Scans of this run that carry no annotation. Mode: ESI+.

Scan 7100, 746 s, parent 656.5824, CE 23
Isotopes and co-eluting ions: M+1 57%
77.8862 78.86; 112.9360 88.57; 237.9872 93.41; 570.8509 100.00

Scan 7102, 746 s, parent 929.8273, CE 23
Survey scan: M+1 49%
151.9080 80.03; 308.8395 90.58; 377.6503 81.35; 380.9982 93.90; 726.7555 100.00

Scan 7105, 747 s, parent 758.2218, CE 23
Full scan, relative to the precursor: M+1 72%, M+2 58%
167.0557 9.87; 221.0849 9.94; 239.0952 16.05; 281.0509 32.42; 299.0618 100.00; 355.0702 40.45; 359.0286 39.92; 415.0369 35.25; 429.0885 59.08; 503.1070 64.79

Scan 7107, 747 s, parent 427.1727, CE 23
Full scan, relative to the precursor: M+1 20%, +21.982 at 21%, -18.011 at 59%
71.9876 2.58; 115.9551 2.35; 380.8384 2.51; 427.1725 100.00

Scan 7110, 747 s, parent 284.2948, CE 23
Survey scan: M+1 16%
284.2946 100.00

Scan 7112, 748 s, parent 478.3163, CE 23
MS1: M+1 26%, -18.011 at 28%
77.0402 90.58; 101.0134 85.89; 114.8439 83.40; 116.9421 87.30; 138.1395 82.13; 176.2101 100.00; 449.0826 94.29; 451.7690 87.16; 461.7986 99.12

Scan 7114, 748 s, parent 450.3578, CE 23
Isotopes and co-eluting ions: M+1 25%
55.9611 89.65; 221.1829 90.08; 344.1443 93.95; 431.7643 100.00

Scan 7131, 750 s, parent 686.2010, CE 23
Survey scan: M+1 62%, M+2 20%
239.0951 10.93; 355.0704 30.05; 356.0699 18.62; 357.0669 31.81; 359.0289 17.26; 361.0251 28.37; 429.0884 51.07; 430.0885 32.10; 431.0867 100.00; 686.2023 13.33

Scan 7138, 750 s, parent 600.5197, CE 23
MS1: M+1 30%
68.9118 81.40; 89.0599 100.00; 201.9755 74.56; 415.2556 92.72; 557.2950 85.35

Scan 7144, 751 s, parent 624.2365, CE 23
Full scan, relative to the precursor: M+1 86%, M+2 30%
95.0276 80.71; 142.1319 85.89; 160.1268 74.80; 208.7681 100.00; 211.1164 89.21; 245.0087 95.07; 571.1418 92.68

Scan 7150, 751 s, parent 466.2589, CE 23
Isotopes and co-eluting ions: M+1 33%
135.0338 96.09; 136.9236 84.23; 159.9019 88.13; 236.0388 100.00; 253.1477 98.00

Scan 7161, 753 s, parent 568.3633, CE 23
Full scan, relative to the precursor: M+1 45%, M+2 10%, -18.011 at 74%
80.0981 73.81; 163.0237 80.00; 202.0656 100.00; 226.8058 76.10; 359.4264 58.18; 483.2701 91.95

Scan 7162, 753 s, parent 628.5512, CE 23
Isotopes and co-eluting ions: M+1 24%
82.8770 85.84; 133.0859 100.00; 146.8942 76.07; 182.0671 82.52; 211.0872 76.81; 241.2490 79.20

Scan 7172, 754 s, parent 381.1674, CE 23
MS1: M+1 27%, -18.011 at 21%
173.8968 0.98; 381.1672 100.00

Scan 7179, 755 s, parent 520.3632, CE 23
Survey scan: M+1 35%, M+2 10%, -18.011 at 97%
186.2240 83.79; 382.3629 78.22; 468.8204 81.49; 474.4408 100.00

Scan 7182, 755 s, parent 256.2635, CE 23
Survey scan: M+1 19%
256.1863 0.76; 256.2632 100.00

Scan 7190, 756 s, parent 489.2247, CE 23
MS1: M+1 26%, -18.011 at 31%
71.9640 1.16; 158.1536 1.04; 165.8067 1.32; 182.0767 1.09; 194.0774 1.11; 326.0069 1.10; 350.3260 1.17; 377.1880 2.57; 433.2492 1.63; 489.2253 100.00

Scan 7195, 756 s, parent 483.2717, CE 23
89.0598 64.99; 105.8660 43.58; 107.9668 36.47; 133.0862 87.55; 151.8367 38.26; 177.1114 41.33; 198.0472 39.11; 399.1782 100.00; 467.3584 80.71

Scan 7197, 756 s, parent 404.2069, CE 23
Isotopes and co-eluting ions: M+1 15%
52.7784 84.86; 54.9482 73.39; 74.1251 79.20; 126.3673 78.08; 134.7139 83.01; 139.4826 89.99; 201.3614 78.81; 222.1241 79.25; 224.0762 100.00; 293.5732 92.53

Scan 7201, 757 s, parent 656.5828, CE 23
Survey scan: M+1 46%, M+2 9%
129.3591 95.26; 130.1120 91.50; 261.3978 80.27; 363.9657 84.52; 580.8594 100.00

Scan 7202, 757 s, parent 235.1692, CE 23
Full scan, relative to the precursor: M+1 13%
52.0789 1.05; 67.0698 1.11; 165.0597 1.48; 235.1691 100.00

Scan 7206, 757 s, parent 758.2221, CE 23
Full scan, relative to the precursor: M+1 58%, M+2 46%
149.0449 9.32; 221.0848 12.49; 239.0955 20.68; 281.0511 30.66; 299.0619 100.00; 355.0699 44.53; 359.0283 38.50; 415.0366 33.59; 429.0884 53.96; 503.1072 46.36

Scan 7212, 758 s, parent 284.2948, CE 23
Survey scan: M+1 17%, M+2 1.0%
284.2946 100.00

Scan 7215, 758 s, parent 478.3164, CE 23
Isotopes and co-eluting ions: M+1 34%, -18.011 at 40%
57.9181 83.79; 66.9207 83.69; 171.0810 100.00; 225.8619 93.60; 308.7732 79.00; 312.0989 90.09; 333.3953 81.64; 418.1786 84.67; 455.8651 89.70; 457.6951 73.19

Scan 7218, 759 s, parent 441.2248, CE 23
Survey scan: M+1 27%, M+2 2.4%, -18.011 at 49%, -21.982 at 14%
102.0800 0.67; 326.2116 0.59; 326.7120 0.57; 390.8511 0.59; 441.2245 100.00

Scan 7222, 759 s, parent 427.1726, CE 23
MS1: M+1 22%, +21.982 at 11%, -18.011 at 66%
82.8700 2.02; 121.0879 2.18; 152.1315 2.05; 176.9109 2.38; 182.2184 2.04; 213.0155 2.25; 232.7618 2.06; 382.8036 2.06; 390.2247 2.08; 427.1725 100.00

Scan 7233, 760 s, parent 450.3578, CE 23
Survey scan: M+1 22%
145.1747 91.02; 207.8945 100.00; 289.9292 73.68; 333.0631 80.47; 353.1077 90.53

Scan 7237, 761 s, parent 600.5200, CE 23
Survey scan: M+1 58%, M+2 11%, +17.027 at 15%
66.9770 68.24; 73.0294 70.50; 97.8914 66.42; 133.0863 100.00; 175.0960 69.10; 400.6844 75.34; 415.2506 84.44; 550.2227 74.41

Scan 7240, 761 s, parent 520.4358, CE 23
126.8731 96.92; 148.9213 81.59; 203.9574 100.00; 206.0815 89.01; 262.1369 98.93; 282.2460 98.54; 509.0756 89.26

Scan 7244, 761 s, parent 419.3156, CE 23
71.0856 69.89; 88.9283 84.24; 101.9326 100.00; 128.8487 79.41

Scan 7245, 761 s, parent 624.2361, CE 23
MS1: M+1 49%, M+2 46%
93.8862 68.70; 101.8989 67.87; 221.0836 79.93; 244.0826 93.46; 255.0708 65.82; 295.1028 100.00; 516.9173 78.86

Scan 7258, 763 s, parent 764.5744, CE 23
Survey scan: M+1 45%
101.9697 4.13; 102.1277 100.00; 136.8237 4.60; 387.0529 4.63; 516.0227 5.12; 551.3270 6.24; 607.3917 12.36; 638.4913 4.43; 663.4551 23.28

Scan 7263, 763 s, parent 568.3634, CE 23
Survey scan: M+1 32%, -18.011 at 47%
107.9669 52.00; 271.8969 49.11; 282.0815 47.47; 296.0786 58.64; 356.2450 45.61; 483.2711 100.00

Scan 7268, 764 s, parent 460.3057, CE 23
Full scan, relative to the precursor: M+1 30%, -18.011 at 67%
80.0735 87.01; 93.1204 88.18; 95.9689 81.64; 106.0665 74.85; 220.8972 85.55; 376.1648 100.00; 423.7191 95.41

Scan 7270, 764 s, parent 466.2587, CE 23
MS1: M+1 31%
50.0387 73.55; 160.0704 87.47; 201.2111 76.63; 241.2980 75.53; 242.8814 78.47; 254.7768 100.00; 291.0533 77.04; 306.3068 85.77; 328.2854 78.05; 401.9613 76.81

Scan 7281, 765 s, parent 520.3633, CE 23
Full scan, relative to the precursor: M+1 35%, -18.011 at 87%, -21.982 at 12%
62.2468 58.01; 63.2413 55.57; 66.9095 56.93; 73.4777 59.18; 74.4014 54.64; 99.3865 54.88; 110.5584 51.37; 188.4908 61.23; 202.0890 100.00; 406.0380 56.64

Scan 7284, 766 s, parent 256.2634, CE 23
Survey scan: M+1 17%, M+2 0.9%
256.1856 0.76; 256.2632 100.00

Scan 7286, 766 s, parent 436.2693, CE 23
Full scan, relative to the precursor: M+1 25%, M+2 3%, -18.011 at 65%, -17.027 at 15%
50.0550 87.45; 95.8712 90.33; 122.8919 87.16; 165.0933 93.55; 352.3963 100.00

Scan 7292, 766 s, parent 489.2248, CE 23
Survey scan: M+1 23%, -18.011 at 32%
182.8657 1.00; 190.1214 0.90; 261.0407 0.87; 317.0199 0.95; 377.1881 1.54; 401.7119 1.08; 418.9964 1.14; 433.2508 2.20; 470.3140 0.96; 489.2252 100.00

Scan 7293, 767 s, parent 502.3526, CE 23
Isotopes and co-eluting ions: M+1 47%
82.8850 44.29; 94.8642 41.09; 118.1082 44.24; 121.9809 40.89; 281.0509 50.34; 299.0620 100.00; 341.0800 38.21; 343.3945 43.70; 359.0292 64.84; 415.0365 79.59

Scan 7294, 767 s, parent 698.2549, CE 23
102.1277 100.00; 221.0841 49.32; 239.0947 61.08; 295.1015 60.64; 369.1211 71.78; 481.4244 33.15; 483.5053 31.20; 503.8806 28.08; 509.4555 76.22; 537.4873 60.99

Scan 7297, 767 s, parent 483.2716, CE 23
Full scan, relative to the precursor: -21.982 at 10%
57.9990 25.37; 71.1042 24.95; 89.0597 68.99; 107.9669 43.07; 133.0864 31.52; 157.8014 30.47; 268.0089 26.44; 294.9123 35.86; 399.1775 100.00; 467.3574 29.64

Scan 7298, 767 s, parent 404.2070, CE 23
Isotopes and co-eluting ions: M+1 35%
94.0324 100.00; 151.1690 86.57; 180.0894 88.72; 261.0351 78.32

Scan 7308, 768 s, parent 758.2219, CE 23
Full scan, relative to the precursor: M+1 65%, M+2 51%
221.0839 14.94; 239.0952 18.08; 281.0506 24.24; 299.0618 100.00; 355.0697 41.04; 359.0280 33.08; 415.0369 38.01; 429.0892 50.98; 503.1071 55.22; 758.2219 10.17

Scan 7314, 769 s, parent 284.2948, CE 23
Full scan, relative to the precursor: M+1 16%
284.2946 100.00

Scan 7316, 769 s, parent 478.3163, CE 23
63.0843 98.97; 152.0314 76.03; 223.0232 80.18; 302.1779 87.55; 389.7637 76.37; 446.7742 100.00

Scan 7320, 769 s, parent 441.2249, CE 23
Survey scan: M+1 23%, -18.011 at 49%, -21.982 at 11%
69.0596 0.53; 72.9710 0.51; 153.8789 0.58; 187.0086 0.66; 371.1295 0.63; 432.4177 0.64; 441.2246 100.00

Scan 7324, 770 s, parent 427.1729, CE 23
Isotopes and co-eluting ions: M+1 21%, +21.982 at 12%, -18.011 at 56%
60.0203 2.14; 228.2795 2.29; 427.1726 100.00

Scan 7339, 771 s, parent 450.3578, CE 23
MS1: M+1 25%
54.0041 89.11; 234.1887 89.99; 355.9587 90.33; 383.7731 100.00

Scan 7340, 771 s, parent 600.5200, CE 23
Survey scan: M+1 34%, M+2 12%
89.0596 85.60; 103.9994 58.64; 133.0866 85.50; 202.0656 100.00; 285.7603 52.54; 389.8140 54.74; 488.7284 55.18; 550.5176 59.67

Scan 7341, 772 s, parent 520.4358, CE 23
95.0661 97.61; 112.8940 90.97; 131.9499 81.84; 328.8876 78.03; 429.3253 100.00

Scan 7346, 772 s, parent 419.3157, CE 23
58.0333 45.97; 78.8849 44.21; 89.9145 57.19; 274.9874 48.45; 363.1713 100.00

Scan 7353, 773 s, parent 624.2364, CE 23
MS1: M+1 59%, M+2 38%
75.9218 80.64; 99.9785 76.32; 151.8169 78.65; 159.0568 82.17; 213.8404 90.35; 239.0945 84.72; 278.1607 92.90; 280.8847 100.00; 579.9497 87.96

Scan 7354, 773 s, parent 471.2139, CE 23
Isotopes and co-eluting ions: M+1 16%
205.1525 3.31; 237.1335 4.66; 377.6760 3.27; 471.2140 100.00

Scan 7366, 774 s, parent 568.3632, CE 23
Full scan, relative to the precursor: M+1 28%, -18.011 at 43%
70.0792 75.37; 449.8491 76.73; 483.2730 100.00; 502.5111 85.76; 520.4411 80.63

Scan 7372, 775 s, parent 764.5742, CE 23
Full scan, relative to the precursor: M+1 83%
102.1277 100.00; 156.0144 4.53; 368.9175 4.23; 520.4164 4.90; 607.3934 12.32; 663.4548 19.14

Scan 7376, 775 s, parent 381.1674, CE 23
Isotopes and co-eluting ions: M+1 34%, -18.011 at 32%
54.9389 0.83; 144.9994 0.91; 381.1671 100.00

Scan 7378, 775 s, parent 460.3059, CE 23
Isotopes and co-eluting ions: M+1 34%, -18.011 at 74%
57.9804 100.00; 92.9009 88.09; 129.8958 83.25; 143.1371 81.54; 363.0949 92.33; 375.6712 86.72

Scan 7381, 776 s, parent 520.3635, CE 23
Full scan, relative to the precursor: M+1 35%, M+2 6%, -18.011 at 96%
103.9917 90.34; 122.0633 92.11; 342.2778 99.31; 418.2116 100.00

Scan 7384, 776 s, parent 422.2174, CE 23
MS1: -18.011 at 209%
51.9478 95.02; 53.0559 88.67; 105.0429 80.37; 276.2930 91.60; 284.2699 84.96; 369.9947 100.00

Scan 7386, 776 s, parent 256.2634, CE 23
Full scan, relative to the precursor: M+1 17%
256.2632 100.00

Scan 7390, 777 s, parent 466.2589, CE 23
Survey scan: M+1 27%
152.0087 100.00; 274.9615 92.09; 426.3641 75.86

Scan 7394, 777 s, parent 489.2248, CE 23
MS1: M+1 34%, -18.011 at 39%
150.0934 0.96; 206.9166 1.01; 221.7885 1.00; 324.1908 1.19; 372.9829 1.04; 377.1858 1.97; 408.2351 1.07; 433.2508 1.82; 489.2253 100.00

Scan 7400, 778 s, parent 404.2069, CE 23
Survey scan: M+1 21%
50.9618 77.49; 96.8674 92.43; 106.9061 100.00; 151.0272 79.74; 175.0770 91.94

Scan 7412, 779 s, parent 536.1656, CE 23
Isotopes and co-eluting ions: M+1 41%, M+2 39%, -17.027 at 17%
78.0018 21.55; 134.1651 24.56; 202.0890 35.95; 225.7794 19.06; 281.0520 28.67; 299.0619 100.00; 415.0359 48.28; 503.1083 19.81

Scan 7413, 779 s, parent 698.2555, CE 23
102.1276 100.00; 125.9019 15.28; 145.9262 15.43; 221.0849 24.71; 239.0956 26.46; 295.1036 38.55; 299.0632 16.42; 369.1219 44.70; 509.4582 38.67; 537.4879 30.93

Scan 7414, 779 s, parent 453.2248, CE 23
81.0699 9.23; 81.9010 4.36; 85.1011 6.59; 95.0856 5.55; 99.0806 4.56; 127.1118 5.10; 155.1434 8.77; 183.1750 5.02; 202.0657 6.62; 453.2247 100.00

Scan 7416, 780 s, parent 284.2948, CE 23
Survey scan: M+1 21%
284.2946 100.00

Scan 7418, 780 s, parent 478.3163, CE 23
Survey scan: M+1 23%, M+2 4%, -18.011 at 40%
98.9512 91.06; 135.1213 100.00; 205.9854 96.58; 218.0527 87.99; 236.2053 85.01

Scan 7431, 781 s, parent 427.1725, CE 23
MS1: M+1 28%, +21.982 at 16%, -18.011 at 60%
238.1207 2.02; 282.3208 2.64; 297.9388 2.18; 427.1725 100.00

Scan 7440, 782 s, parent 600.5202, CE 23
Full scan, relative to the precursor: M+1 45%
108.9602 61.96; 163.0708 63.57; 184.1994 69.04; 213.2659 63.09; 238.9884 60.94; 266.7057 74.90; 336.2048 61.57; 375.8137 66.26; 415.2538 100.00; 535.2084 63.77

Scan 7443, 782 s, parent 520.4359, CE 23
203.0710 85.60; 213.9987 77.64; 220.0940 93.85; 229.8687 82.71; 299.0599 88.13; 351.0623 77.69; 377.4001 100.00; 459.6692 85.84

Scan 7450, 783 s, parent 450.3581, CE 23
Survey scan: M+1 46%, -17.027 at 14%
82.0637 82.65; 94.0407 100.00; 103.0296 91.72; 184.8691 98.72; 414.7960 91.30

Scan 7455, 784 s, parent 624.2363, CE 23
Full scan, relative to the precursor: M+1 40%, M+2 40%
82.9082 78.03; 158.0274 68.26; 208.8069 85.25; 237.7388 86.43; 257.9859 77.73; 287.9160 82.08; 369.1209 100.00

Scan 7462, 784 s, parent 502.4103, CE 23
62.0464 32.47; 107.9030 33.86; 144.9537 36.38; 149.0448 28.42; 281.0515 32.54; 299.0615 63.72; 402.2760 26.34; 415.0366 100.00; 470.9888 29.86; 474.5716 27.08

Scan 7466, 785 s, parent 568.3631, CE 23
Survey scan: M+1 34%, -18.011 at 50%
69.0843 65.09; 69.9234 57.18; 70.8891 61.97; 95.9142 64.19; 248.7305 69.95; 449.1638 64.83; 480.9282 63.00; 483.2722 100.00; 490.1907 74.07; 532.0340 67.50

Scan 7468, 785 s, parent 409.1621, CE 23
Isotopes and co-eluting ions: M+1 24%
106.0838 3.77; 109.0884 3.83; 129.8424 3.19; 155.0843 3.61; 159.8922 3.19; 202.0656 5.98; 202.0890 7.34; 234.7969 3.58; 409.1623 100.00

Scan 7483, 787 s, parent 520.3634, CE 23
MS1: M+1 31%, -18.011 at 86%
80.0222 72.80; 80.9963 71.34; 115.1016 81.98; 212.1481 68.41; 232.1478 64.94; 416.0353 100.00; 462.9095 80.42

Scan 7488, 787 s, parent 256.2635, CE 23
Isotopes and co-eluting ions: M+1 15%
256.1852 0.77; 256.2632 100.00

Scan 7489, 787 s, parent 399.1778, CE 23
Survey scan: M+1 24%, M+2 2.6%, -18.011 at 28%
116.1069 0.87; 134.1174 1.68; 380.3527 0.85; 381.3564 0.70; 399.1776 100.00

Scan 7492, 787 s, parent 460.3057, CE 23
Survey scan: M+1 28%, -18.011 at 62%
50.4477 77.54; 53.4699 72.22; 71.6025 76.17; 75.4159 81.88; 82.3550 82.13; 86.1842 79.93; 130.9789 77.00; 136.5635 71.92; 147.5203 77.29; 285.3722 100.00

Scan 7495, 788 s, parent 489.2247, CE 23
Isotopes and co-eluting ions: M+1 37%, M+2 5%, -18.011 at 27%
52.0434 1.11; 57.0409 1.31; 63.9669 0.99; 263.1421 1.03; 377.1881 1.47; 433.2513 3.19; 489.2250 100.00

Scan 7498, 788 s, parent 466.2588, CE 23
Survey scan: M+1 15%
69.9018 100.00; 112.1071 79.94; 115.9201 86.73; 126.9344 76.16; 127.9202 82.30; 211.2197 78.52; 223.1748 87.22; 234.8401 79.35; 286.3272 86.18; 307.6916 79.60

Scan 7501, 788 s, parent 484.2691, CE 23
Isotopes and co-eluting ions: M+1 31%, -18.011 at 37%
81.0809 6.23; 104.0187 5.68; 107.9668 15.86; 133.0857 13.85; 144.8320 7.32; 177.1125 5.81; 332.6701 6.18; 399.1780 18.74; 467.3576 17.85; 484.2744 100.00

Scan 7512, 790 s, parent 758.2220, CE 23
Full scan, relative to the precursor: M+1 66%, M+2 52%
221.0848 12.90; 225.0432 12.66; 239.0943 16.76; 281.0507 28.12; 299.0618 100.00; 355.0693 44.85; 359.0281 34.86; 415.0367 36.35; 429.0883 50.98; 503.1070 53.81

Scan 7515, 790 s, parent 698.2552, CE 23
102.1278 100.00; 221.0836 33.74; 239.0958 28.98; 295.1040 36.06; 323.0867 20.97; 369.1228 42.53; 425.3638 21.17; 473.9600 18.81; 509.4562 50.44; 604.7289 18.57

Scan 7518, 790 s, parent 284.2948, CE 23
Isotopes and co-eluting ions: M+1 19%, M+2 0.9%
284.2945 100.00

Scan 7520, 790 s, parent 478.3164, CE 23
52.4126 100.00; 63.1330 89.45; 80.8647 92.82; 95.9962 91.60; 106.5274 87.94; 115.8302 89.11; 199.4983 90.92; 216.6487 86.96; 217.1197 91.26

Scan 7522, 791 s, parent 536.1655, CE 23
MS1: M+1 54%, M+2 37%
81.9910 21.27; 87.8902 20.16; 281.0521 23.54; 289.8871 18.69; 299.0618 100.00; 415.0366 35.50; 503.1086 29.54

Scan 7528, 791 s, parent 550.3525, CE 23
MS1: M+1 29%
60.0459 88.25; 73.0654 83.94; 78.8858 100.00; 110.0572 93.68; 161.8289 85.20; 192.8033 91.82

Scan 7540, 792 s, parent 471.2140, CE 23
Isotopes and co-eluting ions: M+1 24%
81.0002 2.74; 89.0596 3.27; 123.9229 2.78; 199.8007 2.78; 233.1058 2.54; 237.1331 3.23; 249.9328 2.80; 279.8285 2.51; 405.3231 3.79; 471.2138 100.00

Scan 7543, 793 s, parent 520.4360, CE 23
78.9472 100.00; 120.0644 90.92; 132.9151 78.52; 185.2110 80.13; 201.9946 86.72; 299.0614 96.92; 361.6885 91.46; 370.0666 94.19; 416.0383 90.04; 507.7314 89.75

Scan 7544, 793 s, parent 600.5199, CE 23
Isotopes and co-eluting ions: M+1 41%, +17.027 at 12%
105.1362 79.88; 133.0849 78.03; 251.0088 75.00; 343.0448 73.78; 391.1084 90.67; 415.2525 100.00; 478.2144 82.52; 478.7401 69.92

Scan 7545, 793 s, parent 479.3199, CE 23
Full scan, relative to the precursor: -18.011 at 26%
53.3176 80.15; 59.1271 91.09; 74.6297 100.00; 93.3344 91.53; 106.5887 86.58; 108.3375 89.12; 121.1181 97.90; 126.6659 82.93; 136.5655 92.15; 311.9842 86.21

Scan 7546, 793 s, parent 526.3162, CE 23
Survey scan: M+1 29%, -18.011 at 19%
75.0856 23.13; 133.0864 42.11; 202.0890 41.85; 236.1693 25.44; 327.2016 30.30; 441.1899 21.84; 441.2242 100.00; 520.3193 26.73

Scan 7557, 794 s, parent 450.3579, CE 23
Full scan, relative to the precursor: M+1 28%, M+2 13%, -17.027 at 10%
68.9000 88.33; 101.0854 84.57; 102.1420 89.89; 231.1650 97.27; 251.7451 99.12; 406.0367 93.41; 433.2217 100.00

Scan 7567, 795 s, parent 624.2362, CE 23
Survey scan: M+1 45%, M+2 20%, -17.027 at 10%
150.8098 87.16; 232.1013 69.92; 239.0959 96.63; 314.0452 63.96; 314.3790 65.09; 572.9468 100.00; 587.2786 78.66

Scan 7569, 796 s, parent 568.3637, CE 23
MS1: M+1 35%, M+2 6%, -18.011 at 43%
152.1385 48.78; 170.9617 54.69; 198.8615 51.42; 446.3311 55.76; 483.2709 100.00

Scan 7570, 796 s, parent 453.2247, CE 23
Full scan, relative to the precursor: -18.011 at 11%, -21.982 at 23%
81.0698 7.33; 100.0698 3.90; 109.1009 3.37; 165.9574 2.94; 183.1743 6.75; 226.9878 3.09; 274.1926 3.30; 387.1008 3.46; 453.2242 100.00

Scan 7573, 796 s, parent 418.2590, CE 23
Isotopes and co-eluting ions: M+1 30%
55.0501 84.44; 70.9175 81.86; 189.9704 91.63; 216.7805 78.11; 249.8740 81.63; 418.2584 100.00

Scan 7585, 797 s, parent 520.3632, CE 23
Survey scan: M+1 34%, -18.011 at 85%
87.0286 87.01; 133.1304 100.00; 156.9781 86.62; 248.2785 83.25; 268.1715 93.07; 268.2327 90.82; 495.0491 99.66

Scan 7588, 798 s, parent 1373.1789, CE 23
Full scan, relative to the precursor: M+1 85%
369.3000 67.58; 397.3309 76.71; 425.3629 45.24; 561.9811 25.24; 631.2440 27.81; 799.5844 26.86; 942.8287 41.43; 1185.0057 60.50; 1213.0430 100.00

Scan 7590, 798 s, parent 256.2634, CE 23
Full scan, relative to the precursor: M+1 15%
256.2633 100.00

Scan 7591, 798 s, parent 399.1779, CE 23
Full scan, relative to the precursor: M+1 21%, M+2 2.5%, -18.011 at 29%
116.1068 0.97; 134.1172 1.10; 380.3515 0.89; 381.3550 0.71; 399.1774 100.00

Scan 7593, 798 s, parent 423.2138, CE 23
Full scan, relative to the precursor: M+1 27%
100.9019 1.04; 130.8779 1.13; 133.0861 1.20; 153.1543 1.01; 179.0685 1.02; 182.9989 1.07; 328.3851 1.25; 396.1616 1.23; 423.2138 100.00

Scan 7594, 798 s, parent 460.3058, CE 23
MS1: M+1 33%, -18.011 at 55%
50.0041 61.82; 202.0657 100.00; 203.0435 66.94; 277.8457 65.82; 283.9070 68.75; 397.0334 69.73

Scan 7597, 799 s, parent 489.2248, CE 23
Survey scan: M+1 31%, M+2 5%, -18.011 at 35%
96.8679 0.96; 102.9936 0.93; 343.7693 0.98; 377.1880 2.53; 418.9974 1.56; 433.2521 1.68; 451.3073 1.06; 478.2997 0.95; 489.2252 100.00

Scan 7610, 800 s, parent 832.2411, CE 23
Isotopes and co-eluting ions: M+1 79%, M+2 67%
121.0738 7.27; 221.0843 12.23; 239.0950 16.69; 281.0510 12.57; 299.0623 22.80; 355.0702 100.00; 359.0280 7.81; 407.6756 7.58; 415.0374 15.77; 429.0899 15.61

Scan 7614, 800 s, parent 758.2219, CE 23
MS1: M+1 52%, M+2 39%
221.0846 12.18; 225.0430 13.75; 239.0948 15.47; 281.0504 30.00; 299.0617 100.00; 355.0702 44.02; 359.0280 36.62; 415.0368 40.38; 429.0883 62.26; 503.1071 52.34

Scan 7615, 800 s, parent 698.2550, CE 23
102.1277 100.00; 234.2151 19.20; 239.0948 32.50; 255.8820 21.20; 295.1036 58.89; 336.3979 22.77; 369.1228 38.82; 376.9544 19.74; 397.3300 27.25; 509.4537 48.29

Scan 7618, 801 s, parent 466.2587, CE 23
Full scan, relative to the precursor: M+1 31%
93.9033 56.26; 172.8263 45.83; 202.0656 100.00; 204.9840 59.90; 317.8058 59.99; 381.1683 78.19

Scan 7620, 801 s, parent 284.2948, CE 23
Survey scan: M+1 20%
284.2946 100.00

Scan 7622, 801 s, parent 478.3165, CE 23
112.9037 78.17; 139.0117 90.14; 184.9624 100.00; 192.8113 87.89; 241.2967 97.27; 288.0127 89.99

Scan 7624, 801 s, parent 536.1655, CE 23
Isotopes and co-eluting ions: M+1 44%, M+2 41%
67.0424 26.76; 119.8476 22.24; 136.9409 30.05; 225.9476 28.77; 281.0496 41.54; 281.9734 23.17; 299.0623 100.00; 343.2199 26.64; 384.0344 23.33; 503.1065 43.90

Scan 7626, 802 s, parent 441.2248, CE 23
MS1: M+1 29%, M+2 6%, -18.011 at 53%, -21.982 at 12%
95.9735 0.56; 141.0607 0.55; 158.9789 0.59; 287.8304 0.56; 441.2244 100.00

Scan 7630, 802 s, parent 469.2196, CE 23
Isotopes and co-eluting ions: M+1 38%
88.0202 3.54; 99.9847 3.77; 149.8779 3.66; 169.7881 3.79; 240.2692 3.89; 469.2197 100.00

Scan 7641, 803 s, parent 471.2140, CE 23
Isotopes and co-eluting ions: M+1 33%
53.9856 2.90; 109.0631 3.14; 124.8933 3.63; 181.8839 3.03; 315.3383 3.02; 327.3888 3.39; 405.3210 3.54; 471.2140 100.00

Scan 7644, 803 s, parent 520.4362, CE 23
78.0463 83.85; 260.0898 100.00; 287.8481 87.84; 300.0621 93.67

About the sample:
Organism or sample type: Homo sapiens
MS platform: Thermo Orbitrap Exploris 240
Material: cultured fibroblast cells
Treatment: HCMV infection (TB40/E-GFP)
Time: 48 hours post infection
Strain: HFF-hTERT fibroblasts
Sample: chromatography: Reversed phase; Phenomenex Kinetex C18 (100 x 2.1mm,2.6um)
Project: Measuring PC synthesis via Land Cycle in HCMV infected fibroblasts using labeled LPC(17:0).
